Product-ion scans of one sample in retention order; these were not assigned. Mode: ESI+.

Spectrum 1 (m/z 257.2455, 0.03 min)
100.993   7%,
105.034   17%,
109.099   16%,
123.119   9%,
162.908   8%,
163.075   61%,
164.076   13%,
167.145   8%,
183.070   7%,
195.923   8%,
221.190   7%,
223.127   8%,
238.914   8%,
239.126   26%,
240.133   15%,
252.052   7%,
253.101   8%,
257.245   100%

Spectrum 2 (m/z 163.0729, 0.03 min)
97.031   7%,
99.046   6%,
105.031   39%,
106.036   7%,
117.054   13%,
122.051   6%,
123.074   7%,
137.094   7%,
139.982   10%,
143.995   6%,
144.083   6%,
145.032   5%,
149.977   6%,
163.074   100%

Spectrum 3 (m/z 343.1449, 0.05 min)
79.008   4%,
105.033   51%,
130.081   4%,
155.002   4%,
163.075   100%,
164.078   16%,
165.084   3%,
200.860   4%,
207.958   3%,
211.135   3%,
222.122   3%,
252.924   3%,
263.905   3%,
301.140   3%,
311.223   3%,
334.155   3%

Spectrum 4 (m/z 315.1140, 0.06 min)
105.034   14%,
106.035   4%,
107.043   5%,
134.935   4%,
141.115   6%,
149.058   100%,
150.062   11%,
151.063   8%,
157.076   4%,
169.047   5%,
199.131   4%,
247.037   4%,
271.081   5%,
299.079   5%,
299.257   6%,
300.211   4%,
303.181   4%

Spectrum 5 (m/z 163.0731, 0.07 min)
103.059   4%,
105.033   34%,
106.037   4%,
107.061   4%,
115.111   5%,
117.060   5%,
128.991   4%,
134.105   4%,
137.059   4%,
139.042   6%,
139.979   4%,
143.032   5%,
145.123   4%,
151.077   5%,
161.063   4%,
163.075   100%

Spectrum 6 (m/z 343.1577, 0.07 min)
105.032   43%,
106.035   12%,
163.073   100%,
164.077   22%,
170.991   5%,
191.012   4%,
233.111   5%,
249.050   5%,
301.117   6%,
309.218   7%,
320.060   4%,
325.091   4%

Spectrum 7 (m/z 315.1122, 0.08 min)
105.035   18%,
126.134   4%,
149.058   100%,
150.063   13%,
157.078   4%,
164.979   4%,
215.023   5%,
227.038   4%,
237.184   5%,
256.175   5%,
260.027   6%,
268.084   4%,
282.261   4%,
297.108   4%,
299.261   4%

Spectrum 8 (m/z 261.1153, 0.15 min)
131.006   78%,
175.021   51%,
180.943   56%,
183.103   46%,
205.086   46%,
215.012   46%,
219.142   59%,
219.890   59%,
225.143   41%,
227.164   100%,
243.031   54%,
259.009   46%

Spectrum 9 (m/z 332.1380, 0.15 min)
93.069   4%,
105.032   24%,
106.037   3%,
148.195   3%,
148.908   3%,
149.059   100%,
150.061   15%,
156.984   3%,
179.066   4%,
240.235   3%,
263.127   3%,
277.214   3%,
294.015   4%,
299.106   3%,
315.086   4%,
315.121   9%,
317.126   3%,
332.141   4%

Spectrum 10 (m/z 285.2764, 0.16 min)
89.062   8%,
108.954   8%,
137.082   9%,
141.092   8%,
151.143   7%,
163.077   7%,
166.959   7%,
177.160   11%,
183.100   10%,
199.058   8%,
201.198   12%,
219.210   9%,
227.197   8%,
249.238   7%,
255.079   7%,
265.141   8%,
272.100   7%,
285.276   100%

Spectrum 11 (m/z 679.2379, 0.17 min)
221.959   6%,
222.967   5%,
243.096   6%,
337.103   41%,
338.107   9%,
342.283   5%,
365.086   4%,
365.135   100%,
366.137   39%,
367.141   4%,
513.191   6%,
525.132   5%,
619.823   5%

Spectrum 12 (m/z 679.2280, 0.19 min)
163.076   9%,
261.106   6%,
266.992   6%,
293.136   6%,
337.105   55%,
337.704   7%,
338.106   20%,
339.101   6%,
339.951   10%,
365.135   100%,
366.027   7%,
366.134   38%,
366.292   5%,
367.142   6%,
433.094   7%,
645.869   6%

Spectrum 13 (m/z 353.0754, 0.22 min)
127.040   6%,
158.996   6%,
170.085   8%,
170.994   10%,
204.028   8%,
229.002   7%,
260.958   7%,
264.073   26%,
265.020   17%,
268.980   8%,
272.066   12%,
273.976   7%,
275.003   8%,
307.001   7%,
309.002   12%,
332.928   7%,
351.213   10%,
353.078   100%

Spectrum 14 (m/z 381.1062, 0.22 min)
138.029   8%,
143.018   8%,
149.056   10%,
155.991   7%,
172.006   6%,
181.036   6%,
200.973   6%,
203.051   58%,
215.064   6%,
234.962   9%,
287.921   7%,
290.079   6%,
297.979   6%,
329.083   6%,
331.208   7%,
335.033   15%,
339.185   6%,
381.109   100%

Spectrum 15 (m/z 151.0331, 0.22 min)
98.976   18%,
110.008   100%,
110.973   9%,
111.008   29%,
112.008   9%,
119.016   27%,
123.029   10%,
128.020   85%,
129.018   19%,
130.021   15%,
132.063   9%,
137.027   51%,
138.038   16%,
140.029   9%,
142.030   12%,
146.030   12%,
147.030   9%,
149.034   9%

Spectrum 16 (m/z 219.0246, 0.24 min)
95.004   2%,
98.975   4%,
119.017   2%,
124.987   2%,
146.003   2%,
155.027   2%,
158.997   6%,
164.032   2%,
173.020   2%,
176.098   2%,
177.001   4%,
177.049   3%,
185.088   2%,
191.036   13%,
200.043   37%,
209.048   10%,
210.061   2%,
219.026   100%

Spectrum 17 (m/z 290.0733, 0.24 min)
128.022   4%,
158.995   5%,
161.034   4%,
170.032   3%,
170.996   6%,
177.010   3%,
182.033   4%,
182.995   4%,
191.036   12%,
200.043   100%,
201.049   9%,
202.041   5%,
209.048   16%,
210.051   4%,
219.015   5%,
249.044   11%,
290.075   28%

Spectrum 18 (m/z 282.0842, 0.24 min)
155.018   7%,
161.029   4%,
173.026   4%,
174.042   4%,
183.048   22%,
184.048   7%,
185.025   4%,
191.035   4%,
192.055   100%,
193.055   12%,
201.060   9%,
202.055   5%,
245.047   4%,
264.107   3%,
265.020   5%,
272.064   4%,
273.083   3%,
282.084   8%

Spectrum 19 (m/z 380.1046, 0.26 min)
200.042   9%,
203.052   100%,
290.075   15%

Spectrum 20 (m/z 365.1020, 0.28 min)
129.029   3%,
145.048   7%,
179.039   4%,
183.054   5%,
185.050   5%,
200.042   6%,
201.052   3%,
203.051   9%,
264.079   9%,
265.040   3%,
272.064   6%,
273.079   16%,
275.080   5%,
277.068   4%,
281.083   3%,
290.072   5%,
363.073   4%,
365.107   100%

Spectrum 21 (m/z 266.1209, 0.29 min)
86.058   5%,
97.027   5%,
98.060   8%,
122.071   8%,
126.056   5%,
128.070   4%,
177.054   3%,
194.086   4%,
200.043   6%,
208.069   4%,
209.050   4%,
230.101   7%,
248.112   77%,
249.113   12%,
250.089   5%,
260.309   4%,
264.107   4%,
266.122   100%

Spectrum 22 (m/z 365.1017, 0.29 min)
119.015   3%,
183.047   3%,
187.059   5%,
192.052   5%,
193.053   4%,
203.050   8%,
219.054   4%,
242.031   3%,
264.079   6%,
272.044   4%,
273.080   25%,
274.077   7%,
275.071   10%,
282.087   9%,
331.149   5%,
348.121   5%,
363.067   10%,
365.106   100%

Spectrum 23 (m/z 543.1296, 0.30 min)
127.037   5%,
143.019   4%,
182.033   4%,
191.036   8%,
200.044   4%,
203.050   6%,
242.054   4%,
272.065   5%,
273.079   15%,
282.085   4%,
360.153   5%,
362.095   23%,
363.111   15%,
364.110   5%,
365.104   100%,
366.109   16%,
367.105   4%,
543.130   45%

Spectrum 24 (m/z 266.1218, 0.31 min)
97.028   5%,
98.058   6%,
112.990   4%,
115.040   5%,
122.072   11%,
124.073   5%,
128.070   6%,
144.062   6%,
149.022   4%,
194.083   9%,
200.044   19%,
212.095   6%,
230.098   6%,
246.060   5%,
248.111   100%,
249.116   17%,
250.116   10%,
266.123   87%

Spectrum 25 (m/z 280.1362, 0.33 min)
98.982   6%,
102.056   7%,
130.046   15%,
130.085   5%,
150.079   9%,
154.088   6%,
161.067   7%,
192.053   10%,
198.111   9%,
216.119   22%,
234.136   7%,
235.142   6%,
244.118   15%,
246.115   6%,
262.127   100%,
263.132   23%,
264.111   6%,
280.137   48%

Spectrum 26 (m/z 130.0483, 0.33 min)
74.901   4%,
102.057   3%,
111.005   4%,
112.085   14%,
113.089   4%,
114.049   3%,
128.040   4%,
128.108   6%,
130.049   100%

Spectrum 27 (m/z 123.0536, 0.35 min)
96.044   3%,
107.070   2%,
110.017   2%,
121.038   10%,
121.067   2%,
123.054   100%

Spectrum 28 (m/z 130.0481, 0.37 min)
84.045   3%,
88.880   3%,
98.018   2%,
101.021   2%,
102.053   3%,
102.985   3%,
107.865   2%,
110.067   3%,
111.012   2%,
113.064   3%,
113.095   2%,
127.050   2%,
128.037   2%,
128.108   4%,
130.049   100%

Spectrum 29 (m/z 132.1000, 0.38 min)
97.026   5%,
103.025   8%,
111.035   7%,
112.007   7%,
113.089   7%,
114.051   6%,
115.037   5%,
130.051   54%,
130.089   6%,
130.159   8%,
132.101   100%

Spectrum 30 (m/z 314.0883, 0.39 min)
97.025   5%,
105.032   27%,
106.037   5%,
114.068   4%,
135.054   4%,
136.061   24%,
148.864   5%,
149.059   100%,
150.061   17%,
156.138   4%,
162.074   5%,
164.056   8%,
165.049   4%,
212.040   4%,
223.009   4%,
253.079   5%,
279.233   4%,
296.079   9%

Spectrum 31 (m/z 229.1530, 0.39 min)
105.034   5%,
114.093   4%,
118.948   4%,
142.084   16%,
143.086   6%,
149.057   15%,
153.090   4%,
162.056   4%,
168.071   4%,
177.055   8%,
182.031   4%,
182.080   4%,
190.966   4%,
209.156   5%,
210.083   5%,
211.097   7%,
227.091   10%,
229.154   100%

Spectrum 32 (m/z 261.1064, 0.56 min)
97.025   7%,
97.064   8%,
99.076   7%,
129.050   7%,
139.038   7%,
146.906   7%,
157.009   9%,
167.066   7%,
168.995   7%,
184.067   7%,
207.038   8%,
216.048   8%,
218.008   8%,
225.104   7%,
227.090   12%,
235.070   8%,
240.999   7%,
261.109   100%

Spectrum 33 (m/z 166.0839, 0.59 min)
100.987   5%,
102.067   5%,
103.053   8%,
105.031   5%,
106.035   5%,
120.052   6%,
120.080   100%,
131.022   5%,
134.048   7%,
138.127   5%,
141.033   5%,
146.037   5%,
146.076   5%,
149.059   9%,
149.972   5%,
152.100   5%,
164.078   8%,
166.085   60%

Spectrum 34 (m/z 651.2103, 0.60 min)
158.898   6%,
168.058   6%,
207.955   6%,
236.028   6%,
307.159   6%,
325.096   6%,
335.028   6%,
337.103   100%,
338.106   22%,
339.117   14%,
339.292   7%,
365.140   12%,
370.093   5%,
445.021   5%,
463.059   7%,
465.158   6%,
465.518   6%,
553.081   6%

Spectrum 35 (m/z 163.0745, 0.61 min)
79.050   7%,
103.056   7%,
104.004   7%,
105.033   86%,
106.034   12%,
109.103   8%,
117.053   13%,
118.060   7%,
119.088   9%,
120.079   28%,
127.035   10%,
127.071   11%,
128.062   8%,
131.050   7%,
143.035   7%,
143.076   7%,
153.068   7%,
163.074   100%

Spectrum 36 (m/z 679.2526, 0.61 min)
149.058   8%,
151.060   6%,
163.072   5%,
201.012   5%,
206.081   5%,
244.108   5%,
291.973   7%,
324.232   6%,
325.084   5%,
336.175   6%,
337.102   73%,
338.108   15%,
344.176   6%,
362.990   5%,
365.134   100%,
366.139   32%,
367.136   6%,
374.016   6%

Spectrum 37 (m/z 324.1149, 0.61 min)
104.105   5%,
108.927   5%,
120.052   5%,
143.990   6%,
149.059   11%,
151.067   5%,
152.000   5%,
157.006   5%,
159.073   5%,
192.076   100%,
193.079   8%,
249.244   5%,
267.264   10%,
285.280   23%,
303.284   6%,
308.169   5%,
321.677   5%,
324.118   18%

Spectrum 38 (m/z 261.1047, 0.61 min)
120.075   7%,
142.047   8%,
143.066   11%,
152.012   8%,
170.051   8%,
186.066   10%,
205.021   8%,
213.092   8%,
219.016   9%,
219.042   8%,
220.026   10%,
226.158   10%,
227.130   10%,
227.163   9%,
233.919   8%,
243.136   10%,
247.155   12%,
261.107   100%

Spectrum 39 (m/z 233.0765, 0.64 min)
110.071   5%,
113.964   6%,
130.999   6%,
138.064   5%,
143.101   5%,
158.067   7%,
160.053   5%,
162.013   5%,
168.141   5%,
191.007   6%,
202.051   6%,
202.155   6%,
209.067   12%,
213.033   8%,
217.110   5%,
231.095   6%,
231.136   5%,
233.078   100%

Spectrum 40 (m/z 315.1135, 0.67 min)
105.032   35%,
149.058   100%,
150.061   15%,
151.990   6%,
176.106   6%,
178.035   5%,
181.082   6%,
188.086   5%,
193.054   6%,
203.072   5%,
217.078   6%,
227.143   5%,
230.997   5%,
259.006   5%,
283.080   5%,
300.039   5%,
308.137   7%,
313.039   6%

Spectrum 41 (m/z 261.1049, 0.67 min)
107.086   7%,
114.065   11%,
127.108   7%,
129.052   10%,
130.091   7%,
143.073   9%,
143.106   7%,
160.053   8%,
199.092   9%,
201.074   10%,
203.047   7%,
207.134   9%,
221.089   10%,
227.167   17%,
233.041   9%,
243.124   7%,
259.230   7%,
261.107   100%

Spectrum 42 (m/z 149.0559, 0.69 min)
88.936   8%,
91.056   7%,
105.031   17%,
106.035   10%,
106.064   7%,
108.078   7%,
128.024   6%,
130.013   12%,
131.086   7%,
134.039   7%,
149.058   100%

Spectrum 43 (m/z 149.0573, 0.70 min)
102.004   6%,
105.033   37%,
108.082   6%,
110.007   6%,
113.032   7%,
113.061   7%,
128.949   7%,
131.072   4%,
133.085   5%,
136.994   6%,
138.024   8%,
139.007   7%,
141.068   7%,
144.081   7%,
146.030   6%,
149.059   100%

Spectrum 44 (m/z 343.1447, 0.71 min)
100.074   4%,
104.902   6%,
105.033   41%,
111.898   5%,
163.074   100%,
164.077   25%,
166.087   4%,
185.091   5%,
209.995   4%,
211.054   5%,
236.114   6%,
282.174   4%,
291.064   5%,
299.082   4%,
305.251   5%,
326.103   5%,
341.081   8%,
341.127   5%

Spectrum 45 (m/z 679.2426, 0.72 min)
150.065   4%,
171.025   5%,
177.020   4%,
197.010   7%,
222.018   5%,
263.979   4%,
337.104   53%,
338.106   14%,
339.113   8%,
365.134   100%,
365.301   5%,
366.137   33%,
367.146   9%,
380.949   4%,
398.679   7%,
481.149   4%,
509.163   5%,
603.557   5%

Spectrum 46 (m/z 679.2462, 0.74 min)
143.066   5%,
150.057   6%,
154.029   6%,
163.074   7%,
183.030   6%,
223.077   5%,
243.101   5%,
261.102   5%,
277.962   5%,
303.995   5%,
337.103   69%,
338.106   17%,
343.148   6%,
365.133   100%,
366.139   20%,
523.134   6%,
527.052   5%,
560.163   6%

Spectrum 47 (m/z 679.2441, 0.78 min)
105.028   4%,
163.072   4%,
183.060   5%,
255.041   5%,
337.104   55%,
338.112   9%,
339.103   10%,
365.134   100%,
365.194   5%,
366.140   26%,
367.138   4%,
376.095   5%,
467.287   4%,
492.537   5%,
524.577   4%,
571.106   5%,
575.061   4%,
677.282   5%

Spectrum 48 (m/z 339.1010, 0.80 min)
141.087   4%,
143.052   4%,
155.000   3%,
166.998   4%,
167.066   6%,
185.053   4%,
229.107   4%,
293.024   3%,
309.098   5%,
313.099   4%,
321.086   3%,
330.065   4%,
336.971   4%,
337.104   100%,
337.270   3%,
339.105   24%

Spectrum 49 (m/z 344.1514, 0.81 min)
97.064   6%,
105.033   44%,
106.035   14%,
148.072   8%,
151.988   6%,
159.033   7%,
162.842   6%,
163.075   100%,
164.077   13%,
192.088   6%,
212.104   6%,
219.095   8%,
229.119   6%,
233.069   6%,
249.147   6%,
266.226   8%,
291.193   6%,
314.984   6%

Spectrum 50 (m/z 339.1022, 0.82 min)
127.054   5%,
203.041   5%,
208.951   4%,
221.127   5%,
237.089   4%,
238.954   5%,
257.250   4%,
280.121   4%,
285.981   4%,
313.219   4%,
319.684   4%,
324.178   4%,
337.103   100%,
339.106   22%

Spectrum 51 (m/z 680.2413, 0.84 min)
137.057   7%,
213.063   6%,
229.185   6%,
230.934   6%,
243.109   6%,
249.977   6%,
327.405   6%,
337.103   64%,
337.149   8%,
338.109   21%,
339.124   6%,
365.134   100%,
365.848   6%,
366.137   36%,
367.137   14%,
560.677   6%,
628.576   6%,
663.317   6%

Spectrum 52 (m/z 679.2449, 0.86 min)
163.078   6%,
273.144   8%,
279.014   7%,
293.004   7%,
320.000   6%,
337.104   52%,
338.106   13%,
339.109   7%,
344.169   6%,
365.135   100%,
366.138   28%,
395.115   7%,
487.029   7%,
507.103   6%,
510.044   8%,
553.138   8%,
590.230   7%,
677.173   7%

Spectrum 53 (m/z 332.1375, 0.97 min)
105.033   34%,
106.029   5%,
149.059   100%,
150.062   19%,
151.092   5%,
154.935   6%,
193.167   5%,
197.080   5%,
201.074   5%,
251.191   5%,
267.073   5%,
267.112   5%,
271.091   6%,
275.195   5%,
277.187   5%,
285.275   5%,
286.028   6%,
330.130   5%

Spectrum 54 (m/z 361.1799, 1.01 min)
105.033   20%,
106.034   4%,
135.046   4%,
157.074   5%,
161.048   5%,
163.074   100%,
164.078   23%,
165.080   7%,
178.069   4%,
225.113   4%,
246.063   5%,
256.083   5%,
258.101   4%,
265.105   4%,
299.196   5%,
305.147   5%,
317.010   4%,
327.120   5%

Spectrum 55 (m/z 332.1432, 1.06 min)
105.033   21%,
106.036   5%,
119.084   5%,
135.898   4%,
149.060   100%,
150.062   13%,
155.031   4%,
167.039   5%,
169.053   4%,
176.035   5%,
202.071   4%,
219.069   4%,
221.083   3%,
242.090   4%,
258.041   4%,
263.050   4%

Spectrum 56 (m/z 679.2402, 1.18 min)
163.083   4%,
333.157   5%,
336.226   4%,
337.104   43%,
338.111   12%,
338.209   4%,
339.113   5%,
347.022   4%,
365.135   100%,
365.244   6%,
366.138   17%,
367.119   4%,
367.142   4%,
399.045   4%,
405.104   4%,
444.853   4%,
552.212   4%,
586.516   4%

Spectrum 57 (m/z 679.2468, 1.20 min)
209.089   9%,
286.907   10%,
301.905   7%,
337.103   65%,
338.107   17%,
339.120   11%,
343.154   8%,
344.018   6%,
353.994   6%,
365.134   100%,
366.136   37%,
366.179   7%,
367.134   5%,
397.065   8%,
423.127   7%,
428.028   7%,
506.078   7%,
544.599   8%

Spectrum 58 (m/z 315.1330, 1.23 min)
105.032   37%,
106.037   6%,
128.065   7%,
149.059   100%,
150.062   14%,
158.097   7%,
161.046   6%,
184.094   6%,
193.967   7%,
227.077   7%,
241.061   7%,
244.040   8%,
247.234   7%,
269.027   7%,
282.995   7%,
283.024   7%,
287.139   8%,
291.047   7%

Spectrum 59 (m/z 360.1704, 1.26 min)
105.032   60%,
106.039   5%,
154.071   5%,
157.089   7%,
163.074   100%,
164.077   21%,
165.074   6%,
169.016   6%,
183.035   5%,
183.113   5%,
194.978   6%,
199.137   6%,
267.054   5%,
300.983   5%,
301.097   5%,
301.180   5%,
318.377   5%,
319.080   8%

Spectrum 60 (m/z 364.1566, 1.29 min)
105.032   22%,
122.037   18%,
123.043   18%,
140.041   18%,
143.042   18%,
149.058   18%,
167.069   100%,
180.086   18%,
185.083   19%,
197.108   18%,
233.075   18%,
243.099   31%,
255.037   22%,
267.262   18%,
275.066   19%,
299.075   18%,
300.073   25%,
306.092   19%

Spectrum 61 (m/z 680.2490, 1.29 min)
167.071   5%,
286.304   5%,
296.006   5%,
337.104   73%,
338.106   6%,
339.109   5%,
365.133   100%,
366.140   24%,
367.148   9%,
369.113   21%,
370.112   5%,
395.043   5%,
400.090   5%,
458.977   5%,
471.132   5%,
514.146   5%,
559.566   5%,
608.040   5%

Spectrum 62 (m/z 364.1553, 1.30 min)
97.029   16%,
105.034   14%,
122.031   17%,
123.040   16%,
163.073   33%,
164.073   20%,
165.080   21%,
167.070   100%,
180.086   17%,
207.063   13%,
222.054   15%,
243.100   14%,
267.037   16%,
273.111   17%,
286.028   16%,
313.113   18%,
316.835   15%,
344.077   20%

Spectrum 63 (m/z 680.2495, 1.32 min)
168.089   5%,
220.135   6%,
310.971   4%,
337.106   60%,
338.108   10%,
339.113   3%,
341.934   5%,
365.135   100%,
365.205   4%,
366.136   39%,
367.141   12%,
369.156   5%,
433.061   5%,
498.969   4%,
557.945   4%

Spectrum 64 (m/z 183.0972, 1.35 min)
97.968   11%,
111.081   4%,
113.962   5%,
117.982   6%,
118.036   4%,
123.078   7%,
137.094   5%,
141.958   11%,
156.069   4%,
159.003   5%,
159.965   7%,
160.058   5%,
163.024   4%,
163.062   5%,
165.087   10%,
165.123   4%,
181.082   5%,
183.098   100%

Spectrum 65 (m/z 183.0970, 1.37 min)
97.064   3%,
97.969   5%,
97.993   3%,
109.062   3%,
122.073   3%,
123.042   5%,
125.059   4%,
125.097   3%,
127.034   3%,
138.060   3%,
139.075   4%,
141.085   3%,
141.954   3%,
149.092   3%,
155.066   4%,
163.075   5%,
165.089   10%,
183.098   100%

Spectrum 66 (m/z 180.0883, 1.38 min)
98.016   19%,
100.034   14%,
105.032   14%,
113.960   12%,
118.048   16%,
125.056   13%,
125.096   37%,
139.052   18%,
139.963   13%,
141.959   28%,
143.105   100%,
144.112   20%,
159.031   16%,
164.148   13%,
165.088   18%,
168.094   17%,
171.083   49%,
180.090   86%

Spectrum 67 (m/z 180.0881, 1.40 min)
97.101   13%,
97.969   19%,
105.028   11%,
116.974   13%,
118.097   12%,
125.056   11%,
125.098   32%,
141.957   20%,
143.106   88%,
144.064   15%,
144.109   20%,
145.022   12%,
160.070   11%,
162.084   13%,
168.092   14%,
171.084   47%,
178.011   13%,
180.090   100%

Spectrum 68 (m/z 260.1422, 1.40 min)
100.032   8%,
125.092   14%,
126.106   9%,
127.056   9%,
143.105   30%,
171.085   9%,
180.089   100%,
180.123   9%,
181.090   8%,
187.011   9%,
199.062   16%,
217.075   10%,
222.098   9%,
225.144   8%,
244.997   8%,
245.068   11%,
258.250   16%,
260.140   15%

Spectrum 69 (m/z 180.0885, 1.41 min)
105.036   9%,
109.040   17%,
113.968   8%,
125.094   30%,
126.101   8%,
132.000   8%,
141.956   16%,
143.106   81%,
144.109   25%,
159.969   12%,
162.079   15%,
163.942   8%,
170.069   8%,
171.085   61%,
172.074   11%,
173.082   9%,
178.061   9%,
180.091   100%

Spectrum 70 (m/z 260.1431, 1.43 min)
113.061   9%,
125.095   21%,
126.982   14%,
141.022   12%,
143.108   53%,
162.084   9%,
171.083   9%,
172.064   9%,
180.089   100%,
182.087   15%,
199.065   14%,
217.072   19%,
243.031   14%,
243.109   15%,
243.162   9%,
245.065   11%,
249.144   9%,
258.251   35%

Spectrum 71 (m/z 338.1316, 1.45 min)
145.070   18%,
149.063   15%,
154.080   15%,
164.102   19%,
169.101   15%,
179.063   15%,
180.094   58%,
181.085   16%,
183.098   31%,
194.083   15%,
206.093   100%,
239.237   15%,
244.074   17%,
257.108   22%,
257.238   15%,
262.115   15%,
282.111   18%,
328.146   20%

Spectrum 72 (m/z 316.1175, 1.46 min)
105.034   44%,
106.033   6%,
125.096   5%,
127.007   6%,
149.059   100%,
150.063   29%,
157.085   10%,
177.088   6%,
183.089   5%,
195.023   6%,
205.078   5%,
207.176   6%,
215.015   6%,
236.083   8%,
248.113   5%,
252.107   6%,
296.964   5%,
303.077   5%

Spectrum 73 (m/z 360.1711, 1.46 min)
105.033   29%,
106.035   3%,
123.043   4%,
143.109   3%,
154.913   4%,
163.075   100%,
164.079   13%,
170.209   4%,
171.082   4%,
180.986   4%,
203.070   7%,
234.017   4%,
245.062   4%,
248.131   4%,
270.015   4%,
283.092   4%,
299.034   4%,
327.239   4%

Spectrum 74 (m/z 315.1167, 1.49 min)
105.034   43%,
106.035   8%,
113.095   9%,
149.059   100%,
150.062   11%,
151.066   8%,
165.059   6%,
177.094   5%,
198.966   6%,
205.035   7%,
206.927   8%,
219.902   6%,
229.101   5%,
230.880   6%,
231.055   6%,
288.022   7%,
293.085   6%,
306.103   6%

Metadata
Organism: Homo sapiens
Mass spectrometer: maXis
Preparation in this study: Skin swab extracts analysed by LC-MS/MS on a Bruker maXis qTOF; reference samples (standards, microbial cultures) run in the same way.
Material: skin swab
Project: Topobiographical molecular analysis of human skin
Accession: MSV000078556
